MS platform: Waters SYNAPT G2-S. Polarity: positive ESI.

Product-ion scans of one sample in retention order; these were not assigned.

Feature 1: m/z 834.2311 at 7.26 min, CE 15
Mass                Relative intensity
355.0675            100
281.0496            80
357.0665            70
356.0682            70
221.0834            61
834.2310            41
282.0517            35
283.0455            30
266.9959            25
222.0837            20
147.0667            19
341.0139            18
416.0342            16
207.0318            16
223.0794            15
267.0021            14
415.0338            13
343.0163            12

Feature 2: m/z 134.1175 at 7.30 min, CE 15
Mass                Relative intensity
119.0366            100
134.1165            49
119.0554            21

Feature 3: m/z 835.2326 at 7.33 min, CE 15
Mass                Relative intensity
355.0681            100
281.0504            77
356.0689            64
221.0837            59
357.0644            54
283.0475            41
282.0484            30
357.0752            28
267.9985            26
223.0818            26
341.0143            25
835.2242            23
266.9956            22
207.0331            21
326.9651            20
835.2400            20
417.0305            19
222.0831            19

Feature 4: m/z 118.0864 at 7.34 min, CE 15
Mass                Relative intensity
118.0879            100

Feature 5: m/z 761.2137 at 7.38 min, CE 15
Mass                Relative intensity
283.0477            100
281.0497            91
343.0136            70
221.0845            50
282.0515            49
506.1023            43
505.1024            41
147.0662            33
761.2201            28
355.0715            22
342.0135            22
342.0225            22
417.0279            19
207.0344            19
327.9615            18
431.0871            17
495.9701            17
282.0430            17

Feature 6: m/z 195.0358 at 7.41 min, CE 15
Mass                Relative intensity
131.0695            100
116.9689            88
107.0491            73
139.0718            66
120.0792            55
123.0585            52
135.0423            47
122.0591            42
136.1094            40
107.0583            34
166.1581            34
108.0520            31
124.0955            29
161.1062            24
162.0954            24
112.9388            16

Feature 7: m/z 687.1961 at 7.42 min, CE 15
Mass                Relative intensity
431.0830            100
343.0114            76
341.0168            54
221.0827            49
355.0691            48
430.0888            47
429.0859            35
147.0639            28
342.0172            28
221.0871            24
207.0304            24
344.0139            24
429.0995            23
345.0162            23
281.0505            23
357.0675            18
222.0896            16
268.0032            15

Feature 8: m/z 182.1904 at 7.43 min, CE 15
Mass                Relative intensity
182.1905            100
122.9791            53
141.9837            53
102.9681            51
114.0883            43
169.0866            37
133.0482            36
122.9849            34
156.0806            31
100.9571            22

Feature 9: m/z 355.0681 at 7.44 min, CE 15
Mass                Relative intensity
282.0512            100
301.2022            89
205.0921            83
325.3340            82
267.0030            71
143.1050            64
268.9762            61
336.1480            57
160.0854            48
266.9961            47
253.1448            45
211.1191            43
171.1533            42
341.0267            41
326.9659            40
336.1882            37
341.0132            37
350.1751            37

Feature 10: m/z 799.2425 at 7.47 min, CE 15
Mass                Relative intensity
617.4532            100
774.6472            61
364.7843            60
514.2014            50
677.3337            49
782.8257            45
624.1229            43
441.8856            41
789.3395            41
580.7944            40
633.2710            40
489.1763            35
584.8842            35
525.2149            34
530.0818            34
340.8580            33
488.5795            33
791.4348            32

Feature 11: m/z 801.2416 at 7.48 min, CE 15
Mass                Relative intensity
585.9219            100
519.4929            72
465.3628            69
679.9952            68
353.3600            62
687.3611            62
508.2457            61
234.1880            60
284.1183            60
734.3866            60
784.1411            58
760.7266            56
679.3629            54
511.1596            51
528.1365            51
533.8953            51
727.2546            49
177.1122            47

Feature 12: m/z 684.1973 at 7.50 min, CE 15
Mass                Relative intensity
341.0159            100
429.0858            65
342.0185            50
207.0301            40
281.0505            38
266.9971            35
221.0836            27
355.0714            25
356.0664            18
355.0621            18
430.0883            16
684.1978            14
343.0097            14
343.0175            13
147.0656            11
225.0414            11
400.9796            9
267.9955            9

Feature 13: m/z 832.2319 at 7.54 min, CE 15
Mass                Relative intensity
281.0504            100
355.0707            97
355.0631            81
221.0851            57
207.0324            50
341.0177            45
356.0697            40
282.0526            33
326.9635            32
357.0661            31
832.2265            25
266.9964            24
832.2410            23
147.0652            23
283.0523            20
400.9805            18
429.0844            16
503.1046            15

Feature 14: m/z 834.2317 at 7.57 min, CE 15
Mass                Relative intensity
355.0689            100
281.0507            61
221.0834            58
357.0645            40
356.0637            38
207.0313            32
834.2276            32
356.0720            31
283.0457            29
341.0144            28
342.0214            28
266.9992            25
222.0844            24
223.0782            22
283.0536            21
282.0477            19
299.0632            18
415.0316            16

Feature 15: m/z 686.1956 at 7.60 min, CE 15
Mass                Relative intensity
221.0846            100
341.0148            98
342.0155            86
431.0842            80
207.0322            76
341.0200            55
343.0161            55
686.2031            54
266.9975            52
357.0659            51
430.0956            45
355.0665            36
401.9836            35
222.0816            32
209.0253            30
430.0786            30
265.7662            30
268.9976            29

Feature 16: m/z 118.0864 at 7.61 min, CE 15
Mass                Relative intensity
118.0874            100
105.2393            15

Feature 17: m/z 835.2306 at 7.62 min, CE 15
Mass                Relative intensity
266.9981            100
281.0515            100
357.0671            85
835.2263            73
356.0666            70
357.0582            60
282.0536            60
207.0301            58
355.0707            57
221.0852            55
355.0637            55
341.0144            51
358.0668            50
268.0007            42
284.0442            40
418.0342            39
343.0137            38
267.9936            35

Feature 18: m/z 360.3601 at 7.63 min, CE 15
Mass                Relative intensity
360.3583            100
268.2956            36
164.0070            23
273.9219            17
240.8243            16
189.0923            14
303.3017            14
245.0975            12
167.1073            11
200.9333            10
119.0829            10
238.2485            10
204.1750            9
237.1640            9
292.1869            9
325.9910            9
301.1761            8
316.1859            8

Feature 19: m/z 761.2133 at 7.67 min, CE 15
Mass                Relative intensity
281.0486            100
283.0473            76
282.0513            52
207.0321            45
147.0653            44
341.0148            33
700.1404            32
429.0821            32
342.0144            31
761.2115            25
343.0113            24
221.0828            22
176.8750            21
402.9692            19
430.0836            18
587.2059            18
432.0864            17
504.1020            17

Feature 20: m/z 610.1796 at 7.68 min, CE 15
Mass                Relative intensity
355.0713            100
266.9976            100
281.0494            74
401.9806            70
221.0860            66
356.0709            65
357.0630            32
207.0330            29
267.9962            29
128.0827            27
473.3435            24
147.0649            22
400.9868            22
283.7141            22
268.9940            21
223.0667            18
458.2148            18
222.0787            18

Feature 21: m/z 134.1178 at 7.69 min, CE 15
Mass                Relative intensity
134.1150            100
133.0635            68

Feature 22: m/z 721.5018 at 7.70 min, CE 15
Mass                Relative intensity
381.3686            100
536.2385            78
447.4638            73
221.0854            67
655.2514            67
121.0974            57
131.0851            53
624.2737            53
536.2281            52
662.9599            52
670.0939            52
689.3038            52
644.6771            49
581.2470            47
694.4021            47
238.9642            46
652.2460            46
151.0776            42

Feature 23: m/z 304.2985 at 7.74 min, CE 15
Mass                Relative intensity
304.2969            100
212.2377            77
262.1808            41
290.1755            39
148.1151            15
278.7873            14
228.1584            12
136.0697            11
186.9364            11
137.9610            10
232.1315            10
239.0073            10
269.9608            10
233.7559            9
213.2391            9
157.0820            9
162.9171            9
189.0960            9

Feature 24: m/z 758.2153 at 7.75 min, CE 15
Mass                Relative intensity
281.0502            100
341.0157            49
221.0836            31
147.0658            25
207.0320            23
282.0500            22
342.0163            16
326.9670            16
429.0851            13
355.0711            12
503.1043            12
758.2098            11
415.0285            10
324.9866            10
415.0361            9
266.9992            8
355.0626            8
222.0853            8

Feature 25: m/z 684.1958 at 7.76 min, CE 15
Mass                Relative intensity
341.0157            100
355.0675            36
429.0835            29
207.0315            28
342.0139            28
221.0826            27
281.0500            24
266.9988            19
343.0160            18
684.1957            15
147.0653            13
431.0838            12
430.0877            12
324.9857            10
343.0104            10
400.9798            9
359.0236            8
392.2448            8

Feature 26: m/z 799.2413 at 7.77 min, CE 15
Mass                Relative intensity
514.0735            100
421.3351            96
184.0720            77
431.2363            68
576.1632            58
771.5124            53
423.1071            51
674.8358            51
661.8677            50
274.0570            47
368.1534            47
794.7637            44
213.8713            43
532.2925            42
685.3169            40
588.0776            39
152.1073            38
758.0516            38

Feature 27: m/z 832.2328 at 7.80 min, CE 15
Mass                Relative intensity
355.0681            100
281.0500            81
221.0835            53
356.0674            43
266.9962            35
357.0654            34
282.0497            31
832.2330            23
147.0668            21
341.0156            19
207.0333            15
415.0377            15
400.9830            15
429.0850            14
356.0745            13
342.0186            11
503.1024            11
475.0859            10

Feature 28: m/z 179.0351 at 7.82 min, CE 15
Mass                Relative intensity
148.0754            100
103.9558            88
136.0239            81
100.9694            67
118.9429            62
121.0876            54
122.0937            50
122.9804            50
165.0693            50
120.9819            48
151.1235            44
165.1367            38
105.9902            27
135.0963            27

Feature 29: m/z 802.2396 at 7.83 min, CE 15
Mass                Relative intensity
249.0559            100
747.7367            60
726.2650            49
726.3361            48
564.8169            41
779.1541            38
721.4774            35
661.7922            33
772.6928            33
722.7153            31
640.9030            30
656.3359            30
189.0471            28
237.1263            28
686.3637            28
688.2753            27
786.4557            26
678.0881            26

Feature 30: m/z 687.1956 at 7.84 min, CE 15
Mass                Relative intensity
343.0123            100
341.0180            68
355.0688            47
221.0864            42
357.0638            39
207.0295            38
209.0287            33
431.0779            31
208.0326            31
281.0487            31
431.0896            30
342.0136            29
225.0430            28
432.0762            25
344.0146            24
287.0099            24
687.1871            23
268.9997            22
